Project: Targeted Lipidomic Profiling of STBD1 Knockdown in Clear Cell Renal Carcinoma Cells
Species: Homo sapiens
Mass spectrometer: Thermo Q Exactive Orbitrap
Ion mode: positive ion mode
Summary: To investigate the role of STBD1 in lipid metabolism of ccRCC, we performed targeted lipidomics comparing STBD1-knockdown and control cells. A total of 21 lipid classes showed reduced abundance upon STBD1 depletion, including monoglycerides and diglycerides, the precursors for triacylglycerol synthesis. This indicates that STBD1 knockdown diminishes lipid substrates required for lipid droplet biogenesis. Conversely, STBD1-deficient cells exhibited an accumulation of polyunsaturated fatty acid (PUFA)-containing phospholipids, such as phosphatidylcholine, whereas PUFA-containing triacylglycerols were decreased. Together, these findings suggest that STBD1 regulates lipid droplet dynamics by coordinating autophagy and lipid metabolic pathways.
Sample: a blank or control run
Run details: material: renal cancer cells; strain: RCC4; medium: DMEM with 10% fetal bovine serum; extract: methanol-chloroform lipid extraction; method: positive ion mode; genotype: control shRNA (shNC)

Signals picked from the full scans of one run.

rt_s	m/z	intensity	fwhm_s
1061	419.316	2.9e4	187
1063	1030.974	1.1e5	6
1065	675.666	3.2e5	5
1065	1004.959	2.5e5	8
1065	978.944	1.9e5	6
1065	974.949	1.8e5	5
1065	578.630	1.3e5	6
1065	788.859	6.4e4	6
1065	1157.256	6.1e4	5
1065	712.203	2.5e4	38
1066	922.918	3.3e5	5
1066	537.525	1.5e5	6
1066	565.556	1.3e5	8
1066	1071.006	1.0e5	8
1068	1044.991	3.9e5	6
1068	649.650	1.9e5	5
1068	622.687	1.1e5	13
1068	627.648	2.6e4	11
1069	997.914	1.7e5	5
1069	1023.931	1.3e5	5
1069	962.950	4.8e4	5
1069	1063.037	4.6e4	5
1069	1089.052	3.5e4	5
1074	636.703	9.9e4	10
1074	592.646	5.4e4	5
1076	677.682	2.7e5	10
1076	1073.022	1.5e5	10
1076	565.556	1.1e5	7
1078	1047.006	2.7e5	10
1078	650.718	1.8e5	10
1079	599.635	1.5e5	8
1083	664.734	6.8e4	13
1084	565.556	6.0e4	7
1086	1075.038	1.3e5	7
1086	978.980	1.3e5	5
1088	678.750	1.8e5	7
1088	692.765	1.3e5	7
1088	1049.021	8.3e4	8
1093	706.781	3.6e4	12
1098	591.638	2.3e5	5
